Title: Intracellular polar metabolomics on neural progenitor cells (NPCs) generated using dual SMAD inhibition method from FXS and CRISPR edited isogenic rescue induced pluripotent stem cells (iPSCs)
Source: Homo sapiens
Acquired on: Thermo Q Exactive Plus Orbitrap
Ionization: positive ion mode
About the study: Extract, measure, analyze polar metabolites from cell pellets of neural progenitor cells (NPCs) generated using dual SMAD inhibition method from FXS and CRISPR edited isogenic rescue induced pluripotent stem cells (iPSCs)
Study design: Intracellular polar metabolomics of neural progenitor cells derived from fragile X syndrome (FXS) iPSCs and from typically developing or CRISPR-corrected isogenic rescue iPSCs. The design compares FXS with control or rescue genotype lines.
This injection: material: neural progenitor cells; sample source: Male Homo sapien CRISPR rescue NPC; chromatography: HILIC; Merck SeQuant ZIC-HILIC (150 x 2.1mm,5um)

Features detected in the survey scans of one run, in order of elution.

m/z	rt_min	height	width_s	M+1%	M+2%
80.050	8.23	7.9e5	16	-	-
315.114	8.23	6.7e5	14	-	-
686.097	8.23	5.7e5	13	-	-
92.017	8.23	5.7e5	11	-	-
173.092	8.23	4.3e5	17	-	-
278.065	8.23	2.7e5	16	-	-
428.036	8.23	2.4e5	13	-	-
179.063	8.23	2.0e5	17	-	-
151.096	8.23	1.8e5	27	-	-
156.065	8.23	1.6e5	16	-	-
207.076	8.23	1.6e5	10	-	-
91.054	8.23	1.5e5	13	-	-
73.902	8.23	9.3e4	7	-	-
85.029	8.25	6.3e5	14	-	-
103.087	8.25	5.4e5	14	-	-
79.042	8.25	3.9e5	14	-	-
126.022	8.25	3.8e5	16	-	-
239.102	8.25	3.2e5	17	-	-
95.013	8.25	2.1e5	11	-	-
374.214	8.25	1.9e5	10	-	-
198.123	8.25	1.5e5	30	-	-
130.037	8.28	4.6e5	14	-	-
255.097	8.28	4.5e5	20	-	-
542.068	8.28	4.1e5	14	-	-
73.790	8.28	3.1e5	6	-	-
147.055	8.28	2.5e5	13	-	-
345.213	8.28	2.4e5	16	-	-
98.060	8.28	2.3e5	68	-	-
304.161	8.28	2.3e5	13	-	-
272.171	8.28	2.2e5	20	-	-
85.052	8.28	2.1e5	7	-	-
238.118	8.28	2.1e5	21	-	-
331.092	8.28	2.0e5	16	-	-
236.139	8.28	1.8e5	18	-	-
230.140	8.28	1.2e5	21	-	-
358.164	8.28	1.1e5	13	-	-
147.090	8.30	3.2e5	11	-	-
189.123	8.30	2.2e5	20	-	-
132.149	8.30	2.0e5	38	-	-
222.181	8.30	1.8e5	28	-	-
235.080	8.30	1.3e5	6	-	-
182.081	8.30	1.3e5	17	-	-
87.056	8.33	5.8e5	11	-	-
116.034	8.33	2.3e5	11	-	-
235.634	8.33	1.6e5	7	-	-
98.072	8.33	1.5e5	31	-	-
152.057	8.33	1.3e5	23	-	-
265.166	8.33	1.3e5	13	-	-
196.144	8.33	1.3e5	18	-	-
231.181	8.33	9.5e4	21	-	-
247.106	8.33	9.0e4	18	-	-
576.192	8.35	6.8e5	9	26	-
114.103	8.35	6.7e5	62	-	-
128.118	8.35	5.3e5	65	-	-
130.046	8.35	5.1e5	6	-	-
280.186	8.35	5.0e5	47	-	-
211.107	8.35	4.9e5	27	-	-
381.079	8.35	3.9e5	11	-	-
182.129	8.35	3.4e5	21	-	-
178.134	8.35	2.1e5	51	-	-
155.081	8.35	1.7e5	37	-	-
329.193	8.35	1.7e5	16	-	-
243.097	8.35	1.6e5	14	-	-
197.092	8.35	1.5e5	13	-	-
145.050	8.35	1.4e5	11	-	-
155.042	8.35	1.3e5	6	-	-
118.082	8.35	1.3e5	20	-	-
179.081	8.35	1.2e5	17	-	-
119.085	8.35	1.1e5	20	-	-
191.081	8.35	1.0e5	23	-	-
241.154	8.35	8.8e4	16	-	-
151.061	8.35	8.6e4	17	-	-
244.165	8.37	2.4e5	24	-	-
360.149	8.37	1.7e5	11	-	-
150.077	8.37	1.6e5	25	-	-
117.066	8.37	1.3e5	17	-	-
166.086	8.37	1.2e5	18	-	-
141.066	8.37	1.1e5	24	-	-
188.092	8.37	9.6e4	13	-	-
118.091	8.37	8.6e4	10	-	-
142.106	8.37	8.6e4	13	-	-
164.118	8.40	6.2e5	17	-	-
181.097	8.40	3.5e5	27	-	-
246.181	8.40	3.4e5	13	-	-
172.060	8.40	3.1e5	11	-	-
204.134	8.40	1.8e5	11	-	-
387.198	8.40	1.4e5	10	-	-
140.082	8.40	1.2e5	24	-	-
476.129	8.40	1.2e5	6	-	-
105.045	8.40	9.1e4	20	-	-
160.181	8.40	9.0e4	17	-	-
279.093	8.40	8.4e4	14	-	-
165.102	8.42	5.4e5	13	-	-
112.051	8.42	5.2e5	13	-	-
344.065	8.42	2.9e5	13	-	-
268.186	8.42	1.7e5	55	-	-
276.155	8.42	1.6e5	13	-	-
197.128	8.42	1.6e5	14	-	-
253.085	8.42	1.5e5	14	-	-
167.118	8.42	1.4e5	20	-	-
73.077	8.42	1.4e5	18	-	-
237.087	8.42	1.3e5	14	-	-
170.081	8.42	1.1e5	17	-	-
235.129	8.42	8.9e4	9	-	-
188.139	8.42	8.9e4	16	-	-
268.119	8.42	8.8e4	9	-	-
72.045	8.42	8.3e4	21	-	-
258.144	8.42	7.8e4	11	-	-
81.034	8.42	6.9e4	11	-	-
209.092	8.44	1.3e5	20	-	-
284.196	8.44	1.1e5	13	-	-
332.078	8.44	9.8e4	11	-	-
131.082	8.44	7.8e4	16	-	-
127.106	8.44	7.7e4	13	-	-
137.059	8.47	2.0e5	34	-	-
166.134	8.47	1.6e5	24	-	-
91.054	8.47	1.5e5	17	-	-
162.102	8.47	1.4e5	18	-	-
261.126	8.47	1.3e5	13	-	-
416.373	8.47	1.3e5	20	-	-
393.108	8.47	1.1e5	6	-	-
99.056	8.47	1.1e5	27	-	-
155.118	8.47	1.1e5	20	-	-
200.184	8.47	1.1e5	17	-	-
127.058	8.47	9.5e4	17	-	-
161.165	8.47	9.4e4	21	-	-
212.084	8.47	7.6e4	14	-	-
100.022	8.49	3.0e5	11	-	-
330.061	8.49	2.4e5	11	-	-
637.143	8.49	2.1e5	13	-	-
638.145	8.49	1.6e5	9	-	-
428.275	8.49	1.3e5	14	-	-
158.165	8.49	1.1e5	17	-	-
301.187	8.49	1.0e5	16	-	-
277.199	8.49	8.6e4	23	-	-
480.208	8.49	8.6e4	10	-	-
386.068	8.51	4.7e5	11	-	-
637.155	8.51	2.4e5	11	-	-
116.017	8.51	1.5e5	13	-	-
76.020	8.51	1.3e5	14	-	-
347.050	8.51	9.6e4	11	-	-
408.050	8.51	8.4e4	6	-	-
87.044	8.54	7.8e5	11	-	-
162.022	8.54	5.8e5	13	-	-
77.022	8.54	3.1e5	13	-	-
316.189	8.54	1.9e5	20	-	-
105.074	8.54	1.5e5	11	-	-
639.141	8.54	1.1e5	9	-	-
346.037	8.54	9.1e4	10	-	-
186.196	8.54	6.4e4	11	-	-
264.101	8.56	4.9e5	10	-	-
76.022	8.56	4.1e5	10	-	-
290.080	8.56	3.4e5	13	-	-
142.032	8.56	3.2e5	13	-	-
291.064	8.56	3.0e5	13	-	-
653.121	8.56	1.4e5	10	-	-
348.043	8.56	1.2e5	9	-	-
250.176	8.56	1.1e5	21	-	-
144.011	8.56	8.7e4	9	-	-
659.126	8.56	7.3e4	11	-	-
519.178	8.59	6.1e5	11	18	-
70.066	8.59	5.2e5	28	-	-
252.107	8.59	2.9e5	8	-	-
333.176	8.59	2.4e5	10	-	-
384.114	8.59	2.4e5	10	-	-
266.123	8.59	1.9e5	11	-	-
283.014	8.59	1.6e5	9	-	-
222.116	8.59	1.3e5	18	-	-
308.056	8.59	1.3e5	11	-	-
372.150	8.59	1.3e5	16	-	-
119.086	8.59	8.9e4	11	-	-
103.123	8.59	7.1e4	10	-	-
168.069	8.61	6.9e5	26	-	-
206.025	8.61	3.3e5	11	-	-
152.049	8.61	2.9e5	8	-	-
84.042	8.61	2.3e5	13	-	-
198.079	8.61	1.8e5	20	-	-
154.086	8.61	1.8e5	23	-	-
123.092	8.61	1.8e5	21	-	-
214.099	8.61	1.7e5	14	-	-
477.113	8.61	1.7e5	6	-	-
568.184	8.61	1.5e5	14	-	-
112.076	8.61	1.5e5	38	-	-
172.097	8.61	1.3e5	23	-	-
209.149	8.61	1.1e5	17	-	-
73.085	8.61	1.1e5	20	-	-
359.192	8.61	8.0e4	8	-	-
175.108	8.61	7.9e4	11	-	-
149.057	8.63	5.7e5	11	-	-
85.029	8.63	4.3e5	13	-	-
132.054	8.63	3.7e5	11	-	-
211.056	8.63	2.4e5	8	-	-
131.047	8.63	2.1e5	10	-	-
226.037	8.63	2.0e5	8	-	-
317.082	8.63	1.9e5	6	-	-
180.062	8.63	1.8e5	7	-	-
245.113	8.63	1.7e5	6	-	-
227.102	8.63	1.5e5	8	-	-
94.065	8.63	1.3e5	33	-	-
340.027	8.66	8.4e5	8	-	-
